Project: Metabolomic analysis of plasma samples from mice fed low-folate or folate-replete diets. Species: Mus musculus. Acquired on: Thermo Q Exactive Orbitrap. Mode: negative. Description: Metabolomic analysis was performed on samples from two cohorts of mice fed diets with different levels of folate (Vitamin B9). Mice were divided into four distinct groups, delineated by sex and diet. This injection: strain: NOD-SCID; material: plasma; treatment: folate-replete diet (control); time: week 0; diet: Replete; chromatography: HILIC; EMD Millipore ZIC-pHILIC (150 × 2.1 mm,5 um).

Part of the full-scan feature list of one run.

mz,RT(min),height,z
114.937,0.15,1.1e5,-
114.937,0.59,1.7e5,-
125.900,0.59,4.7e4,-
132.057,0.63,6.5e4,-
121.052,0.63,6.1e4,-
107.037,0.63,5.7e4,-
148.052,0.63,5.2e4,-
136.052,0.63,3.8e4,-
175.063,0.63,3.1e4,-
143.916,0.65,5.0e4,-
125.900,0.67,5.9e4,-
125.900,0.77,4.8e4,-
89.025,1.00,3.8e5,-
343.065,1.14,5.9e4,-
89.025,1.16,3.7e5,-
474.844,1.22,8.5e4,1
467.142,1.22,4.3e4,-
194.869,1.28,6.7e4,-
196.867,1.28,5.8e4,-
212.835,1.28,4.5e4,-
205.833,1.28,3.6e4,-
397.866,1.30,4.0e4,-
395.870,1.30,3.5e4,-
292.892,1.42,7.6e4,-
310.903,1.42,5.4e4,-
166.062,1.42,3.1e4,-
132.057,1.44,7.7e4,-
203.835,1.44,3.5e4,-
167.837,1.46,5.4e4,-
169.834,1.46,4.7e4,-
907.537,1.50,5.8e4,-
297.085,1.52,3.6e5,2
125.900,1.52,1.2e5,-
94.068,1.52,7.5e4,-
298.083,1.52,7.0e4,-
881.526,1.54,3.5e5,1
98.510,1.54,2.1e5,-
871.541,1.54,1.5e5,-
855.510,1.54,1.3e5,-
627.504,1.54,1.3e5,-
98.396,1.54,1.2e5,-
95.283,1.54,1.2e5,-
901.371,1.54,1.1e5,1
773.541,1.54,8.9e4,-
913.585,1.54,8.5e4,-
772.534,1.54,7.4e4,-
899.571,1.54,7.3e4,-
98.508,1.54,6.0e4,-
95.395,1.54,5.6e4,-
831.507,1.54,4.4e4,-
847.541,1.54,4.2e4,-
626.275,1.56,3.3e5,-
534.304,1.56,2.9e5,1
473.284,1.56,1.7e5,1
653.305,1.56,1.1e5,-
697.296,1.56,9.3e4,-
506.273,1.56,5.6e4,-
465.342,1.56,5.2e4,-
280.114,1.56,4.7e4,-
914.548,1.56,4.3e4,-
98.174,1.56,3.5e4,-
429.375,1.58,3.0e5,-
365.344,1.58,2.0e5,-
456.275,1.58,1.5e5,1
739.516,1.58,1.2e5,-
284.297,1.58,9.4e4,-
880.578,1.58,7.8e4,-
94.180,1.58,7.1e4,-
434.310,1.60,2.5e5,1
328.287,1.60,2.1e5,-
125.900,1.60,1.6e5,-
864.544,1.60,1.6e5,-
836.549,1.60,1.2e5,-
283.207,1.60,9.7e4,-
850.567,1.60,7.6e4,-
860.608,1.60,7.5e4,-
628.507,1.60,7.4e4,-
782.573,1.60,5.5e4,-
406.279,1.60,5.1e4,-
790.545,1.61,3.0e5,1
114.936,1.61,2.7e5,-
337.312,1.61,2.4e5,-
96.288,1.61,2.1e5,-
725.516,1.61,2.0e5,-
714.513,1.61,1.9e5,-
93.621,1.61,1.8e5,-
863.566,1.61,1.6e5,-
794.561,1.61,1.5e5,-
309.223,1.61,1.4e5,-
788.526,1.61,1.3e5,-
890.560,1.61,1.2e5,-
722.490,1.61,1.2e5,-
780.560,1.61,1.1e5,-
802.570,1.61,9.2e4,-
812.551,1.61,8.9e4,-
828.582,1.61,8.4e4,-
912.575,1.61,7.9e4,-
636.499,1.61,7.7e4,-
93.956,1.61,5.5e4,-
892.578,1.63,3.7e5,1
764.528,1.63,2.7e5,1
421.228,1.63,2.7e5,-
349.276,1.63,2.4e5,-
835.534,1.63,2.4e5,-
357.281,1.63,2.2e5,-
774.549,1.63,1.8e5,-
397.228,1.63,1.7e5,-
90.952,1.63,1.7e5,-
339.328,1.63,1.6e5,-
804.557,1.63,1.5e5,-
730.483,1.63,1.0e5,-
335.297,1.63,8.6e4,-
699.500,1.65,3.7e5,1
738.512,1.65,3.1e5,-
746.518,1.65,2.8e5,1
298.158,1.65,2.3e5,-
788.553,1.65,2.0e5,-
740.527,1.65,1.7e5,-
353.201,1.65,1.6e5,-
367.359,1.65,1.4e5,-
673.484,1.65,1.3e5,-
785.596,1.65,1.3e5,-
94.180,1.65,1.1e5,-
326.271,1.65,1.1e5,-
823.586,1.65,1.1e5,-
664.423,1.65,1.1e5,-
722.518,1.65,1.0e5,-
283.248,1.65,1.0e5,-
93.732,1.65,8.5e4,-
841.550,1.67,3.8e5,-
766.546,1.67,3.7e5,1
485.369,1.67,3.1e5,-
761.552,1.67,2.0e5,1
721.484,1.67,1.8e5,-
279.114,1.67,1.7e5,-
93.845,1.67,1.1e5,-
96.399,1.67,1.0e5,-
96.286,1.67,1.0e5,-
742.543,1.69,3.8e5,1
295.265,1.69,3.6e5,-
315.234,1.69,3.5e5,-
832.577,1.69,3.1e5,1
388.157,1.69,3.0e5,-
447.135,1.69,3.0e5,-
297.281,1.69,3.0e5,-
255.216,1.69,2.7e5,-
356.269,1.69,1.9e5,-
500.360,1.69,1.9e5,-
343.229,1.69,1.6e5,-
333.281,1.69,1.5e5,-
250.146,1.69,1.3e5,-
132.868,1.71,3.2e5,-
91.066,1.71,3.0e5,-
456.334,1.71,2.8e5,-
394.228,1.71,2.7e5,-
329.177,1.71,2.7e5,-
317.213,1.71,2.7e5,-
94.069,1.71,2.5e5,-
726.517,1.71,2.3e5,-
612.392,1.71,2.2e5,-
134.865,1.71,2.1e5,-
321.244,1.71,1.9e5,-
79.957,1.71,1.9e5,-
272.232,1.71,1.9e5,-
792.547,1.71,1.9e5,-
70.314,1.71,1.3e5,-
91.178,1.71,8.7e4,-
196.985,1.73,2.2e5,-
672.472,1.73,1.9e5,-
784.592,1.73,1.5e5,-
412.272,1.73,1.3e5,-
507.274,1.73,1.3e5,-
247.171,1.75,3.7e5,-
265.218,1.75,3.7e5,-
239.202,1.75,3.4e5,-
330.139,1.75,3.2e5,-
279.109,1.75,2.8e5,-
205.160,1.75,2.6e5,-
264.161,1.75,2.3e5,-
390.241,1.75,2.2e5,-
308.297,1.75,2.1e5,-
367.287,1.75,1.9e5,-
281.123,1.75,1.9e5,-
482.350,1.75,1.9e5,-
764.570,1.75,1.8e5,1
298.276,1.75,1.6e5,-
312.300,1.75,1.4e5,-
94.180,1.75,1.3e5,-
758.571,1.75,1.2e5,-
485.350,1.77,3.1e5,-
242.171,1.77,3.0e5,-
281.262,1.77,2.8e5,-
319.229,1.77,2.5e5,-
254.250,1.77,2.4e5,-
376.252,1.77,2.2e5,-
233.155,1.77,2.2e5,-
235.135,1.77,2.2e5,-
486.345,1.77,2.1e5,-
507.253,1.77,2.1e5,-
221.155,1.77,2.0e5,-
